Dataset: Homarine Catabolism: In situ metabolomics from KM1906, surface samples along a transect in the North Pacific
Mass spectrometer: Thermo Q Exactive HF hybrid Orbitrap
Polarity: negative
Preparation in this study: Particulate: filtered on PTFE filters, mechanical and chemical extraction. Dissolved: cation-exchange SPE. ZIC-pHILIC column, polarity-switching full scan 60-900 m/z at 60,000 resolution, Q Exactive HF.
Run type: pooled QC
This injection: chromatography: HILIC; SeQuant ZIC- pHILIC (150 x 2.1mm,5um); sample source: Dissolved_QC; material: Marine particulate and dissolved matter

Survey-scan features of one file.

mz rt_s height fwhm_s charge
171.067 561 1.8e5 7 -
130.040 561 1.6e5 11 -
159.067 561 1.6e5 5 -
131.035 561 1.5e5 9 -
133.051 561 1.2e5 10 -
157.051 561 1.1e5 5 -
163.062 561 1.1e5 10 -
124.051 561 7.7e4 22 -
274.881 561 6.8e4 28 -
137.035 561 6.8e4 8 -
114.019 561 5.4e4 17 -
118.951 561 4.4e4 7 -
366.887 562 8.7e4 29 -
270.899 562 4.9e4 21 -
152.883 563 8.1e4 8 -
210.938 563 7.3e4 11 -
239.140 563 5.1e4 10 -
61.998 564 2.0e5 14 -
328.169 564 4.4e4 11 -
95.028 564 3.7e4 8 -
136.891 565 1.6e5 13 -
212.929 565 1.2e5 19 -
132.954 565 9.3e4 12 -
198.892 565 8.7e4 19 -
174.921 565 7.3e4 23 -
132.920 565 5.6e4 14 -
135.894 565 4.9e4 12 -
211.931 566 2.5e5 17 -
287.912 566 2.0e5 26 -
268.902 566 8.7e4 25 -
94.931 566 6.7e4 15 -
140.933 566 6.2e4 24 -
110.024 566 6.2e4 16 -
314.906 566 5.5e4 8 -
72.992 566 5.2e4 22 -
130.956 566 2.4e5 13 -
169.834 566 1.1e5 18 -
152.939 566 1.1e5 21 -
65.997 566 8.4e4 20 -
227.058 566 8.4e4 18 -
